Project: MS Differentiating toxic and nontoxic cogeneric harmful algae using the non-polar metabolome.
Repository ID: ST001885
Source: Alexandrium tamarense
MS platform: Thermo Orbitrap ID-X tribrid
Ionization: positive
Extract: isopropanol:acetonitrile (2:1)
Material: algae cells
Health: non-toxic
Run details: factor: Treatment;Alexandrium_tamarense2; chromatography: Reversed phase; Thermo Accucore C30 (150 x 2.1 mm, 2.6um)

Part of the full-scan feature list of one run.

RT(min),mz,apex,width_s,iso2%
3.60,672.520,7.5e5,6,-
3.62,591.441,9.8e5,8,-
3.63,840.635,4.7e6,4,14
3.63,900.560,4.5e6,6,-
3.63,631.433,2.4e6,4,-
3.63,654.509,2.2e6,4,-
3.63,609.451,1.7e6,4,-
3.64,747.502,1.6e6,4,-
3.64,335.258,7.2e5,6,-
3.65,553.390,4.8e6,4,-
3.65,748.549,2.6e6,4,33
3.65,774.550,1.5e6,4,-
3.65,700.551,1.4e6,10,-
3.65,1495.085,9.3e5,3,-
3.65,758.614,9.2e5,4,-
3.65,602.478,9.2e5,6,-
3.65,575.445,7.6e5,3,-
3.66,604.461,2.2e6,4,-
3.66,333.242,1.7e6,4,-
3.66,698.536,9.2e5,5,-
3.66,1099.785,8.0e5,3,-
3.66,1187.850,7.2e5,3,-
3.67,966.682,3.7e6,4,31
3.67,1203.844,2.6e6,3,-
3.67,756.599,7.3e5,4,-
3.67,726.531,7.3e5,4,-
3.67,635.467,4.8e6,3,-
3.67,547.403,2.9e6,4,-
3.67,1198.889,2.1e6,3,32
3.67,1110.825,1.6e6,3,-
3.67,698.499,1.5e6,4,-
3.67,1291.909,1.0e6,3,39
3.67,1115.780,8.8e5,3,-
3.67,768.578,8.5e5,4,-
3.67,674.478,8.4e5,6,-
3.68,648.523,3.1e6,4,-
3.68,620.489,2.3e6,10,-
3.68,786.625,1.5e6,4,-
3.68,617.457,1.4e6,3,-
3.68,347.222,1.1e6,7,-
3.68,359.258,7.5e5,3,-
3.69,1222.889,2.0e6,3,26
3.69,940.687,1.7e6,6,-
3.69,1227.845,1.7e6,3,41
3.69,641.456,1.7e6,2,-
3.70,659.467,4.5e6,4,12
3.70,956.631,2.2e6,4,20
3.70,801.607,1.9e6,3,-
3.70,1315.909,1.8e6,3,34
3.70,669.449,1.4e6,4,-
3.70,566.551,1.1e6,4,-
3.70,411.431,9.4e5,4,-
3.70,692.525,8.7e5,4,-
3.70,616.494,7.7e5,6,-
3.71,924.693,2.7e6,6,21
3.71,914.620,1.8e6,4,44
3.71,624.593,1.6e6,6,-
3.71,385.274,1.6e6,4,-
3.71,774.531,1.4e6,2,-
3.71,703.505,1.4e6,4,25
3.71,692.567,1.4e6,3,-
3.71,688.491,1.4e6,3,-
3.71,331.227,1.2e6,6,-
3.71,652.624,1.2e6,7,-
3.71,173.449,1.1e6,5,-
3.71,701.555,8.2e5,2,-
3.71,694.671,7.9e5,7,-
3.71,818.578,7.5e5,4,-
3.72,1339.909,2.3e6,3,41
3.72,610.577,1.2e6,8,-
3.72,594.582,8.3e5,5,-
3.72,694.635,7.3e5,7,-
3.72,666.640,7.2e5,5,-
3.73,697.423,1.2e6,4,-
3.73,760.551,9.0e5,7,-
3.74,858.646,1.7e6,9,-
3.74,1149.654,1.4e6,4,25
3.74,596.561,8.9e5,7,-
3.75,812.544,2.1e6,4,12
3.75,821.589,2.0e6,5,-
3.75,766.547,1.7e6,6,-
3.76,717.526,2.4e6,4,-
3.76,625.444,2.0e6,9,-
3.76,554.514,7.6e5,4,-
3.77,1044.668,4.1e6,4,21
3.77,792.563,1.8e6,7,-
3.77,838.619,1.2e6,4,26
3.77,922.677,8.2e5,4,-
3.77,1049.623,7.4e5,3,-
3.78,627.460,3.2e6,3,-
3.78,650.536,1.9e6,4,-
3.78,614.478,8.1e5,4,-
3.78,838.559,7.2e5,4,-
3.78,937.586,7.2e5,3,-
3.78,1243.909,1.7e6,2,-
3.78,712.572,1.4e6,3,-
3.78,834.564,9.2e5,3,-
3.78,636.520,8.9e5,3,-
3.79,622.504,4.3e6,3,-
3.79,349.237,3.1e6,4,-
3.79,593.457,2.2e6,3,-
3.79,335.258,1.3e6,3,-
3.80,881.610,9.6e5,3,-
3.81,670.508,8.4e5,3,-
3.82,795.192,9.3e5,6,-
3.83,807.083,1.7e6,6,-
3.83,1612.194,1.2e6,5,-
3.83,687.534,7.3e5,4,-
3.84,794.202,1.8e6,6,-
3.84,1622.181,1.4e6,4,-
3.84,285.242,8.0e5,7,-
3.85,808.098,1.1e6,6,-
3.85,200.276,7.1e5,6,-
3.86,1609.184,3.4e6,4,46
3.86,738.528,3.0e6,6,-
3.86,173.448,2.3e6,8,-
3.86,1500.169,1.8e6,3,-
3.87,173.449,2.4e6,8,-
3.89,602.478,2.7e6,6,-
3.89,764.543,2.2e6,2,-
3.89,799.593,1.3e6,4,-
3.89,744.599,2.5e6,4,-
3.89,1470.064,9.4e5,2,-
3.89,575.503,7.4e5,3,-
3.90,698.499,4.9e6,4,15
3.90,333.242,3.6e6,4,-
3.90,643.472,2.8e6,3,-
3.90,1481.069,2.2e6,3,55
3.90,726.531,1.4e6,3,-
3.90,396.420,8.0e5,6,-
3.90,1338.984,7.3e5,3,-
3.91,349.237,3.8e6,3,-
3.91,623.508,1.6e6,4,-
3.91,1343.940,1.4e6,4,60
3.91,666.510,1.2e6,4,-
3.91,928.636,1.2e6,4,-
3.91,702.509,1.0e6,6,-
3.92,588.499,3.1e6,4,-
3.92,573.488,2.1e6,3,-
3.92,726.588,1.8e6,4,-
3.92,776.546,1.6e6,2,-
3.92,385.274,1.6e6,4,-
3.92,768.578,1.6e6,3,-
3.92,852.677,1.4e6,3,-
3.92,745.502,1.2e6,3,-
3.92,728.567,1.1e6,4,-
3.92,546.473,7.7e5,3,-
3.92,624.593,7.2e5,7,-
3.93,768.562,4.5e6,5,10
3.93,570.488,9.9e5,4,-
3.93,705.520,9.6e5,5,-
3.93,610.577,8.4e5,4,-
3.94,765.539,9.5e5,5,-
3.95,624.499,1.1e6,4,-
3.95,478.389,8.0e5,5,-
3.96,839.528,2.0e6,4,16
3.96,383.331,1.1e6,3,-
3.97,982.646,4.4e6,4,17
3.97,644.492,2.5e6,6,-
3.97,471.404,1.4e6,3,-
3.97,488.431,9.2e5,4,-
3.97,816.635,9.1e5,4,-
3.97,924.692,7.8e5,8,-
3.97,1085.922,7.3e5,3,-
3.98,624.520,1.4e6,5,-
3.98,650.536,1.3e6,8,20
3.98,516.462,1.1e6,3,-
3.99,728.604,7.9e5,6,-
4.00,470.504,4.3e6,5,6
4.00,676.551,1.8e6,15,-
4.00,627.460,1.6e6,8,12
4.00,498.536,1.4e6,5,-
4.00,714.507,1.1e6,4,-
4.00,734.557,8.1e5,4,-
4.00,799.534,7.5e5,4,-
4.00,682.541,3.7e6,6,11
4.00,653.476,1.9e6,6,-
4.00,936.991,1.1e6,4,-
4.01,794.578,4.1e6,4,16
4.01,1061.922,3.0e6,4,27
4.01,882.615,1.9e6,4,-
4.01,815.724,1.7e6,6,19
4.01,469.484,1.7e6,4,-
4.01,447.429,1.4e6,4,-
4.01,522.597,8.1e5,4,-
4.02,659.465,4.9e6,4,10
4.02,985.891,2.1e6,3,21
4.02,637.483,2.0e6,4,13
4.02,860.588,1.9e6,4,-
4.02,543.441,1.6e6,4,-
4.02,822.586,1.2e6,4,-
4.02,1035.907,1.1e6,3,-
4.02,1007.873,9.9e5,4,42
4.02,611.467,9.8e5,6,-
4.02,634.504,9.2e5,5,-
4.02,604.515,7.3e5,3,-
4.03,583.433,5.0e6,4,9
4.03,561.451,2.6e6,5,7
4.03,633.449,2.4e6,4,11
4.03,660.520,1.5e6,3,-
4.03,632.492,1.3e6,4,-
4.03,575.504,1.1e6,4,-
4.03,633.507,9.8e5,4,-
4.03,1143.878,9.5e5,3,43
4.03,842.651,8.6e5,3,-
4.03,1219.909,8.2e5,4,35
4.03,1192.754,8.0e5,4,29
4.04,744.562,2.7e6,4,-
4.04,656.583,8.8e5,8,-
4.04,631.491,8.0e5,6,-
4.05,808.651,1.5e6,4,-
4.05,675.534,1.4e6,4,-
4.05,656.525,1.4e6,4,-
4.05,285.242,7.9e5,5,-
4.06,658.508,1.5e6,5,-
4.06,606.509,1.5e6,5,-
4.06,590.478,1.1e6,4,-
4.06,694.562,7.9e5,4,-
4.06,661.523,7.2e5,6,-
4.07,852.635,1.3e6,6,26
4.07,649.504,1.2e6,5,-
4.08,654.567,2.4e6,7,-
4.08,640.494,1.3e6,7,-
4.08,591.498,1.1e6,6,-
4.08,760.557,9.7e5,7,-
4.08,538.556,9.0e5,6,-
4.09,817.511,2.0e6,5,-
4.09,840.582,1.4e6,8,22
4.10,648.520,4.4e6,12,-
4.10,752.604,2.1e6,4,-
4.10,1641.130,1.8e6,4,69
4.10,1607.077,1.3e6,3,67
4.10,1194.818,1.2e6,3,32
4.10,1111.938,1.0e6,3,-
4.10,1624.103,1.0e6,3,63
4.11,604.494,2.6e6,6,-
4.12,1499.047,3.3e6,4,52
4.12,609.509,2.1e6,7,-
4.12,626.536,4.6e6,6,-
4.12,669.488,2.4e6,4,19
4.12,649.523,2.1e6,8,-
4.12,375.253,1.8e6,12,-
4.12,173.448,1.2e6,8,-
4.12,924.692,1.1e6,7,-
4.12,778.561,7.4e5,6,-
4.12,702.567,7.1e5,8,-
4.13,359.258,2.4e6,4,-
4.13,385.274,2.3e6,4,-
4.13,731.536,2.1e6,4,-
4.13,451.462,1.4e6,4,-
4.13,600.520,9.9e5,5,-
4.13,608.598,9.3e5,8,-
4.13,696.614,9.1e5,9,-
4.13,677.555,8.6e5,17,-
4.13,730.540,7.4e5,2,-
4.14,588.499,2.2e6,4,-
4.14,1395.971,1.5e6,4,65
4.14,752.544,1.4e6,5,-
4.14,780.562,1.3e6,3,-
4.14,716.525,1.2e6,3,-
4.14,610.512,1.1e6,7,-
4.14,725.454,8.9e5,6,-
4.14,799.534,7.5e5,2,-
4.14,846.588,7.3e5,4,-
4.15,794.578,4.8e6,4,-
4.15,1482.065,1.2e6,3,-
4.15,692.525,9.4e5,4,-
4.15,693.529,7.3e5,4,-
4.16,659.544,1.1e6,3,-
4.16,570.488,1.0e6,3,-
4.16,764.523,8.5e5,4,-
4.16,614.486,7.3e5,8,-
4.17,624.520,1.8e6,4,-
4.17,781.566,8.5e5,4,-
4.18,790.538,1.6e6,4,-
4.18,778.547,1.3e6,4,-
4.18,652.551,1.3e6,6,-
4.18,629.475,7.8e5,4,-
4.19,930.646,2.3e6,5,25
4.19,826.619,9.9e5,7,-
4.19,800.528,8.7e5,4,-
4.20,425.447,5.0e6,5,4
4.20,628.494,4.3e6,6,-
4.20,653.475,2.0e6,10,-
4.20,764.625,1.5e6,4,-
4.20,1000.724,1.5e6,4,22
4.20,512.551,1.4e6,4,-
4.20,958.677,1.3e6,4,22
4.20,478.389,8.6e5,12,-
4.21,602.478,3.4e6,6,-
4.21,1014.739,9.6e5,4,33
4.21,526.567,8.9e5,4,-
4.21,633.449,7.8e5,3,-
4.21,616.494,7.3e5,6,-
4.22,560.467,1.1e6,6,-
4.22,780.596,9.1e5,3,-
4.22,436.342,8.3e5,8,-
4.22,602.514,7.5e5,7,-
4.23,635.465,2.9e6,7,9
4.23,764.544,2.1e6,5,-
4.23,766.583,1.6e6,4,15
4.23,702.567,9.8e5,13,-
4.23,664.551,7.5e5,4,-
4.24,576.499,2.9e6,4,9
4.24,636.520,2.5e6,5,13
4.24,658.541,2.0e6,9,-
4.24,645.488,1.9e6,2,-
4.24,700.551,1.5e6,9,-
4.24,613.483,1.4e6,9,-
4.24,558.488,1.0e6,3,-
4.24,287.201,9.6e5,7,-
4.24,532.436,9.4e5,4,-
4.25,1297.955,8.4e5,3,66
4.26,609.449,4.2e6,5,9
4.26,802.619,2.9e6,5,15
4.26,538.556,9.1e5,4,-
4.26,569.456,9.0e5,4,-
4.26,625.551,8.2e5,6,-
4.27,632.525,2.2e6,6,-
4.27,587.467,1.9e6,4,-
4.27,285.242,1.4e6,4,-
4.27,675.540,1.1e6,6,-
4.28,775.533,4.7e6,4,12
4.28,335.258,4.5e6,4,-
4.28,714.588,2.9e6,6,13
4.28,645.488,2.6e6,3,14
4.28,1271.940,1.8e6,5,40
4.28,649.523,1.3e6,3,-
4.28,638.515,9.6e5,3,-
4.29,1347.971,3.4e6,5,63
4.29,707.536,2.1e6,6,-
4.29,784.630,2.1e6,4,-
4.29,701.454,1.7e6,5,-
4.29,638.608,1.0e6,9,-
4.29,1343.016,9.0e5,4,48
4.30,690.507,3.2e6,4,9
4.30,810.573,1.4e6,4,21
4.30,728.525,1.0e6,9,-
4.30,924.692,1.0e6,5,-
4.30,600.520,9.0e5,4,-
4.30,778.561,8.0e5,4,-
4.30,827.600,7.9e5,4,-
4.31,651.567,2.3e6,7,-
4.31,768.635,2.0e6,5,18
4.31,798.609,9.4e5,5,-
4.32,1352.040,1.0e6,3,36
4.34,652.571,1.2e6,7,-
4.34,602.514,9.2e5,5,-
4.34,694.505,8.3e5,3,-
4.34,772.572,5.0e6,2,-
4.34,872.604,4.8e6,2,-
4.34,678.510,1.5e6,2,-
4.34,822.755,9.4e5,2,-
4.34,848.770,9.2e5,2,-
4.35,675.571,1.4e6,4,-
4.35,590.514,9.7e5,3,-
4.36,588.466,3.9e6,4,-
4.36,828.635,3.3e6,4,-
4.36,804.577,1.5e6,3,19
4.36,1402.056,1.2e6,3,-
4.36,778.619,8.5e5,4,-
4.36,689.586,8.2e5,3,-
4.37,677.583,1.9e6,5,-
4.37,718.541,1.9e6,4,-
4.37,708.520,1.1e6,4,-
4.37,756.556,8.6e5,5,-
4.37,720.599,7.6e5,4,-
4.38,757.551,4.1e6,6,-
4.38,695.504,3.3e6,5,11
4.38,534.452,2.6e6,6,-
4.38,751.470,1.4e6,8,-
4.38,800.619,1.3e6,5,-
4.38,173.449,1.2e6,6,-
4.38,829.581,1.0e6,5,-
4.39,1448.003,3.6e6,4,50
4.39,666.640,8.4e5,13,-
4.39,311.237,7.4e5,6,-
4.39,698.539,7.4e5,4,-
4.40,1444.051,3.8e6,3,20
4.40,715.566,1.2e6,5,-
4.40,609.528,7.1e5,8,-
4.41,674.536,3.6e6,6,12
4.41,894.682,3.5e6,4,16
4.41,1443.047,2.6e6,4,-
4.41,814.635,1.1e6,4,-
4.41,173.448,9.4e5,6,-
4.41,762.573,8.7e5,5,-
4.42,614.481,4.1e6,4,-
4.42,545.457,2.8e6,6,-
4.42,1297.956,2.2e6,6,43
4.42,1002.740,1.7e6,5,-
4.42,677.619,1.2e6,5,-
4.42,774.548,1.1e6,4,-
4.42,762.680,9.7e5,6,-
4.42,642.509,9.2e5,6,-
4.42,538.519,8.2e5,4,-
4.43,563.467,5.0e6,5,-
4.43,608.525,2.5e6,6,-
4.43,605.525,2.3e6,10,-
4.43,1303.021,2.1e6,4,45
